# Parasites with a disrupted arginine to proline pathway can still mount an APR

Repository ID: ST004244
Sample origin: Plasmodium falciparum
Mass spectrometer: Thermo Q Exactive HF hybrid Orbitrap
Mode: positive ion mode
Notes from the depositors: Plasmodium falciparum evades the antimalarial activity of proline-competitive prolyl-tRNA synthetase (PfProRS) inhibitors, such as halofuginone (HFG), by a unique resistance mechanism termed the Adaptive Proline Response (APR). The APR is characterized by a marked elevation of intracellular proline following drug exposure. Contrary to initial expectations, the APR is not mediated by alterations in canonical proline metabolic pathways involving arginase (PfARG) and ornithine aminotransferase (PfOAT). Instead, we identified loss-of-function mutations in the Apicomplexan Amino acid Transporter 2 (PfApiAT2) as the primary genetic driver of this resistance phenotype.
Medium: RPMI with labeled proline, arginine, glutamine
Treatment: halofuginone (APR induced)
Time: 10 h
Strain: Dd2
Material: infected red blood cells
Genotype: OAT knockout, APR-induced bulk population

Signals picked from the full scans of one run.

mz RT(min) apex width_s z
90.976 7.40 2.2e6 1 -
199.188 7.40 5.0e5 3 -
90.976 7.41 3.9e6 2 -
675.541 7.41 7.7e5 3 1
74.096 7.42 1.4e6 1 -
144.982 7.42 4.1e5 2 1
236.164 7.42 4.7e5 2 1
74.096 7.43 1.5e6 1 -
228.955 7.43 1.7e6 1 -
793.542 7.43 4.1e5 4 1
711.539 7.43 5.0e5 3 1
697.524 7.44 1.0e6 3 1
572.331 7.45 5.1e5 4 1
362.911 7.45 4.1e5 2 -
100.075 7.46 1.4e6 5 -
216.922 7.46 1.2e6 2 -
364.930 7.46 1.5e6 7 1
737.357 7.46 1.1e6 5 -
771.350 7.46 1.1e6 5 1
132.003 7.46 8.6e5 5 -
703.363 7.46 7.2e5 5 -
159.967 7.47 1.8e6 4 -
92.981 7.47 5.8e5 7 -
78.094 7.47 4.6e5 6 -
736.856 7.48 3.7e6 5 -
771.852 7.48 1.6e6 6 -
669.370 7.48 4.7e5 6 2
304.058 7.48 4.1e5 6 -
567.891 7.48 2.7e6 6 1
635.878 7.48 2.0e6 6 -
703.865 7.48 2.0e6 6 1
107.727 7.48 5.9e5 7 -
90.730 7.48 5.6e5 7 -
499.904 7.49 3.4e6 7 -
107.728 7.49 4.6e5 7 -
185.115 7.49 6.1e5 19 -
636.879 7.50 8.4e5 5 -
70.540 7.50 5.3e5 7 -
218.151 7.50 3.9e5 7 -
668.869 7.50 2.0e6 6 -
772.853 7.50 4.8e5 6 -
90.731 7.50 4.0e5 7 -
85.648 7.50 3.8e5 6 -
500.905 7.50 1.2e6 7 -
160.968 7.50 8.2e5 6 -
226.940 7.51 1.1e6 2 -
362.915 7.52 4.0e5 2 -
226.959 7.53 1.4e6 8 -
198.185 7.53 2.7e6 7 -
226.961 7.53 6.9e5 7 -
158.960 7.54 5.2e5 2 -
102.128 7.55 6.4e5 7 -
74.096 7.55 1.1e6 2 -
202.180 7.55 8.7e5 7 1
196.169 7.56 2.0e6 1 -
158.027 7.56 1.2e6 3 -
100.075 7.57 2.3e6 3 -
198.185 7.59 3.2e6 3 -
126.137 7.59 1.6e6 1 -
170.100 7.59 1.2e6 1 -
99.091 7.61 1.3e6 3 1
164.930 7.61 8.0e5 1 -
124.087 7.61 6.9e5 5 -
74.096 7.61 1.8e6 4 -
118.123 7.62 6.4e5 5 -
118.086 7.62 5.1e5 5 -
198.185 7.62 3.7e6 4 -
227.955 7.62 3.0e6 4 -
442.049 7.62 4.0e5 3 -
306.074 7.63 2.1e6 5 1
238.087 7.63 5.7e5 3 -
80.131 7.63 3.3e6 3 1
226.946 7.63 6.5e5 3 -
186.912 7.65 1.4e6 2 -
390.873 7.65 1.4e6 8 1
526.849 7.65 1.1e6 4 1
187.225 7.65 9.9e5 3 -
458.861 7.65 9.9e5 7 1
594.836 7.65 8.4e5 3 1
124.087 7.65 7.0e5 5 -
730.810 7.65 4.0e5 3 1
196.169 7.66 2.8e6 8 -
436.879 7.66 2.1e6 6 -
74.096 7.66 2.0e6 3 -
368.891 7.66 1.7e6 7 1
504.866 7.66 1.1e6 6 1
222.149 7.66 8.7e5 3 1
578.819 7.66 5.3e5 7 -
662.823 7.66 4.8e5 4 1
100.075 7.66 2.6e6 4 -
144.982 7.67 5.4e5 8 -
374.857 7.67 2.1e6 7 -
278.922 7.67 8.7e5 8 -
352.875 7.68 1.9e6 7 -
510.832 7.68 9.8e5 6 1
426.829 7.68 6.8e5 6 -
516.798 7.68 4.3e5 4 -
216.922 7.68 5.7e5 2 -
494.816 7.68 3.8e5 5 -
442.845 7.69 1.5e6 7 -
306.870 7.69 1.6e6 7 -
382.865 7.69 1.4e6 6 -
404.847 7.69 1.0e6 5 -
118.123 7.69 6.4e5 4 1
684.344 7.69 5.4e5 4 -
616.357 7.69 4.6e5 5 1
253.108 7.69 4.1e5 4 -
124.938 7.69 1.1e6 2 -
196.169 7.70 2.8e6 1 -
158.027 7.70 1.6e6 6 -
106.086 7.71 1.9e6 1 -
194.115 7.71 9.1e5 3 1
144.982 7.71 7.2e5 4 -
74.096 7.72 2.4e6 2 -
126.137 7.72 1.1e6 4 -
130.159 7.72 5.8e5 18 -
198.185 7.72 3.8e6 1 1
196.169 7.72 2.8e6 1 -
108.084 7.72 2.0e6 1 -
194.115 7.73 5.8e5 1 -
100.075 7.73 3.0e6 2 -
158.027 7.73 1.9e6 2 -
128.068 7.73 8.7e5 2 -
152.048 7.73 1.1e6 1 -
124.938 7.73 8.6e5 2 -
104.107 7.73 5.7e5 1 -
196.169 7.74 3.0e6 1 -
86.060 7.74 5.8e5 1 -
148.034 7.74 5.5e5 1 -
100.075 7.74 2.9e6 4 -
90.073 7.74 1.2e6 2 -
216.922 7.74 4.9e5 2 -
158.027 7.75 1.7e6 2 -
216.085 7.75 1.1e6 10 -
141.000 7.75 6.4e5 12 -
152.048 7.75 1.2e6 2 -
128.068 7.75 1.1e6 2 1
288.022 7.75 9.9e5 3 -
118.065 7.75 6.2e5 17 -
284.009 7.75 5.3e5 2 1
104.070 7.76 2.4e6 3 1
104.107 7.76 9.4e5 1 -
87.044 7.76 7.0e5 3 -
544.337 7.76 6.4e5 3 1
612.323 7.76 4.3e5 3 1
74.096 7.76 2.2e6 11 -
242.925 7.76 1.3e6 1 -
144.982 7.76 7.1e5 1 1
86.060 7.76 6.2e5 2 1
522.355 7.76 5.9e5 3 1
158.922 7.77 7.2e5 1 -
196.170 7.78 2.9e6 4 -
180.904 7.78 2.8e6 1 -
104.107 7.78 9.4e5 4 -
197.041 7.78 9.4e5 1 -
144.982 7.78 6.4e5 2 -
163.133 7.78 4.7e5 17 -
153.077 7.78 2.9e6 1 -
174.938 7.78 9.1e5 1 -
122.925 7.79 1.4e6 1 -
158.027 7.79 1.7e6 3 -
190.912 7.79 7.6e5 1 -
135.067 7.80 1.1e6 1 -
106.086 7.80 7.8e5 2 -
141.000 7.80 5.8e5 2 -
248.891 7.80 1.8e6 4 -
378.899 7.80 1.0e6 4 1
316.878 7.80 1.0e6 4 -
219.023 7.80 8.6e5 3 -
446.887 7.80 7.9e5 3 1
338.860 7.80 6.0e5 3 -
270.873 7.80 5.3e5 4 -
287.010 7.80 5.0e5 3 -
278.880 7.80 4.9e5 3 -
300.862 7.80 4.5e5 3 -
182.902 7.80 3.7e5 7 -
196.878 7.80 3.3e6 1 -
106.950 7.80 2.0e6 5 -
197.041 7.80 1.7e6 3 -
148.060 7.80 1.6e6 2 -
310.912 7.80 9.7e5 6 1
192.024 7.80 4.5e5 3 -
274.873 7.81 2.8e6 1 -
158.922 7.81 2.7e6 2 -
174.938 7.81 1.5e6 2 -
174.896 7.81 1.3e6 1 -
187.225 7.81 1.1e6 3 -
234.997 7.81 1.0e6 3 -
462.861 7.81 7.3e5 6 -
354.834 7.81 3.8e5 6 -
100.075 7.81 2.6e6 2 -
124.923 7.81 2.5e6 2 -
148.060 7.81 1.6e6 4 1
212.852 7.81 1.2e6 1 -
302.984 7.81 6.2e5 3 -
88.058 7.81 4.5e5 3 -
207.998 7.81 4.3e5 3 -
216.085 7.82 1.0e6 4 -
318.957 7.82 5.5e5 3 -
206.886 7.82 1.7e6 1 -
198.185 7.83 3.8e6 2 -
212.852 7.83 1.9e6 3 -
213.015 7.83 1.5e6 3 -
264.865 7.83 1.3e6 6 -
394.873 7.83 1.3e6 6 1
260.897 7.83 1.2e6 5 1
332.852 7.83 8.8e5 6 -
250.970 7.83 7.5e5 3 -
228.989 7.83 5.4e5 3 -
190.912 7.83 3.5e6 4 1
196.169 7.83 2.7e6 2 -
158.922 7.83 2.5e6 4 -
174.896 7.83 1.8e6 3 -
326.886 7.83 1.3e6 5 1
410.847 7.83 1.2e6 4 -
342.860 7.83 1.2e6 4 -
478.835 7.83 9.1e5 5 -
426.821 7.83 7.3e5 3 1
348.826 7.83 6.9e5 4 -
358.834 7.83 4.6e5 3 -
124.923 7.84 2.5e6 3 -
280.839 7.84 5.9e5 4 -
214.850 7.84 4.2e5 4 -
290.847 7.84 1.1e6 3 1
494.809 7.84 6.2e5 4 1
198.876 7.84 6.0e5 5 -
118.065 7.84 5.8e5 7 -
208.884 7.84 4.1e5 4 -
153.077 7.84 3.6e6 2 -
252.045 7.84 8.7e5 6 1
158.964 7.85 8.0e5 1 -
190.066 7.86 1.4e6 2 -
548.311 7.87 2.9e6 4 1
189.072 7.88 2.2e6 3 -
532.337 7.88 1.2e6 4 1
158.027 7.88 1.7e6 9 -
216.085 7.88 1.0e6 7 -
141.000 7.88 6.4e5 5 -
100.075 7.89 3.1e6 5 1
190.066 7.89 3.0e6 2 1
196.169 7.89 3.0e6 3 -
164.930 7.89 1.9e6 2 -
132.102 7.89 1.5e6 2 -
158.964 7.89 1.0e6 3 -
124.087 7.89 8.0e5 4 -
151.109 7.89 5.0e5 4 1
166.107 7.90 3.9e6 2 -
173.098 7.90 1.9e6 2 1
144.982 7.90 5.7e5 2 -
132.102 7.91 1.4e6 2 1
122.925 7.91 3.6e6 2 -
180.904 7.91 2.7e6 2 -
190.066 7.91 2.4e6 2 -
187.225 7.91 1.3e6 8 -
164.128 7.91 7.7e5 4 1
226.951 7.92 3.7e6 5 -
164.930 7.92 2.3e6 2 -
199.188 7.92 5.6e5 2 1
255.097 7.92 1.5e6 4 1
123.055 7.92 6.9e5 4 1
130.159 7.92 6.2e5 8 -
124.087 7.93 8.4e5 2 -
144.982 7.93 7.9e5 2 -
173.098 7.94 1.8e6 2 -
146.980 7.94 3.8e5 13 -
118.065 7.95 6.5e5 6 -
199.188 7.95 5.9e5 2 -
100.075 7.95 3.1e6 1 -
164.930 7.95 2.5e6 3 -
180.904 7.95 1.7e6 1 -
158.964 7.95 1.6e6 2 -
216.922 7.95 5.6e5 1 -
362.925 7.95 4.2e5 5 -
196.170 7.96 3.3e6 4 -
144.982 7.96 8.3e5 6 -
124.087 7.96 7.8e5 2 -
100.075 7.97 3.1e6 2 -
104.107 7.97 1.2e6 5 -
141.000 7.97 5.8e5 1 -
216.085 7.97 1.1e6 4 -
196.169 7.99 3.2e6 2 -
187.225 7.99 1.2e6 3 -
180.904 7.99 1.2e6 2 -
117.102 7.99 8.2e5 1 1
370.051 7.99 7.9e5 6 -
141.000 7.99 6.2e5 2 -
90.977 7.99 2.2e6 4 -
74.096 7.99 2.0e6 1 -
117.102 8.00 6.5e5 2 -
158.964 8.01 6.5e5 4 -
163.133 8.01 5.0e5 12 -
188.068 8.01 2.9e6 2 -
348.070 8.01 2.2e6 6 -
226.951 8.01 1.8e6 2 -
180.904 8.01 9.5e5 2 -
124.087 8.01 8.9e5 3 -
158.922 8.01 5.3e5 2 -
74.096 8.02 2.1e6 3 -
197.173 8.02 4.8e5 29 -
117.102 8.02 4.2e5 2 -
141.000 8.02 5.6e5 2 -
173.098 8.03 4.5e5 5 -
196.170 8.03 3.4e6 3 -
100.076 8.03 3.3e6 3 -
199.189 8.03 6.2e5 2 -
163.133 8.03 4.9e5 2 -
210.089 8.03 4.1e5 10 -
158.922 8.04 4.5e5 3 -
130.159 8.04 6.5e5 2 -
90.091 8.04 4.7e5 1 -
118.086 8.04 4.5e5 4 -
158.027 8.05 1.4e6 1 -
124.087 8.05 8.5e5 3 -
144.982 8.05 7.6e5 1 -
195.080 8.05 4.7e5 4 -
187.225 8.06 9.5e5 1 -
226.951 8.06 1.3e6 2 -
131.118 8.06 6.3e5 1 -
90.091 8.06 5.7e5 2 1
100.075 8.06 3.2e6 4 -
120.102 8.07 1.7e6 2 1
90.976 8.08 1.2e6 3 -
124.087 8.08 9.1e5 4 1
196.169 8.09 3.6e6 6 -
120.102 8.09 1.6e6 2 -
575.097 8.09 9.9e5 2 1
261.079 8.09 9.3e5 3 -
551.137 8.09 4.4e5 4 -
559.123 8.09 2.5e6 5 1
74.096 8.09 1.5e6 2 -
132.065 8.09 9.4e5 4 -
367.030 8.09 6.5e5 6 -
239.036 8.09 5.3e5 3 -
302.114 8.10 7.7e5 4 -
715.302 8.10 4.4e5 2 -
537.142 8.10 2.9e6 3 1
759.265 8.10 2.1e6 3 1
781.247 8.10 1.4e6 3 1
516.164 8.10 1.1e6 3 -
263.091 8.10 1.1e6 4 1
517.156 8.10 1.0e6 3 -
797.221 8.10 4.2e5 2 -
99.091 8.10 4.1e5 4 -
502.185 8.10 3.7e5 3 -
158.027 8.11 2.5e6 5 -
141.000 8.11 8.2e5 8 -
262.087 8.11 8.2e5 4 -
543.150 8.11 3.1e6 4 1
226.951 8.11 1.7e6 1 -
419.044 8.11 8.6e5 1 -
611.136 8.11 4.6e5 3 1
126.136 8.11 3.8e5 4 -
522.172 8.12 1.2e6 3 1
134.045 8.12 5.9e5 4 -
241.109 8.12 3.6e6 3 -
131.118 8.12 1.4e6 5 -
133.061 8.12 1.2e6 5 -
284.163 8.12 1.2e6 7 -
262.084 8.12 9.1e5 4 -
216.120 8.12 7.7e5 4 -
523.164 8.12 5.2e5 4 -
775.239 8.12 5.1e5 3 1
739.278 8.12 4.8e5 3 -
118.065 8.13 7.2e5 7 -
194.139 8.13 6.9e5 4 -
351.056 8.13 3.4e6 1 -
164.930 8.13 2.2e6 1 -
74.096 8.13 1.7e6 2 -
146.165 8.13 1.7e6 2 -
104.107 8.13 1.5e6 2 -
140.068 8.13 1.1e6 2 -
419.044 8.13 1.0e6 1 -
242.925 8.13 8.2e5 1 -
194.115 8.13 7.8e5 25 -
403.028 8.13 4.8e5 1 -
177.025 8.13 4.8e5 1 -
301.074 8.13 4.7e5 1 -
611.136 8.13 4.3e5 2 -
236.071 8.13 3.9e5 2 -
158.027 8.14 1.8e6 3 -
279.059 8.14 1.5e6 2 1
247.166 8.15 1.8e6 3 -
187.225 8.16 1.2e6 7 -
74.096 8.17 1.8e6 3 -
124.087 8.17 1.7e6 3 -
130.159 8.17 6.1e5 8 -
166.107 8.17 1.0e6 1 -
199.188 8.18 7.0e5 9 1
144.982 8.18 7.4e5 3 -
194.154 8.18 4.0e5 40 -
172.094 8.19 2.4e6 6 -
90.976 8.19 8.4e5 4 -
166.107 8.20 8.8e5 3 -
74.096 8.20 2.0e6 2 -
144.982 8.20 9.5e5 2 -
199.188 8.20 7.1e5 3 1
141.000 8.20 6.3e5 2 -
150.112 8.21 3.1e6 5 -
196.169 8.21 3.9e6 8 -
100.075 8.21 3.3e6 2 -
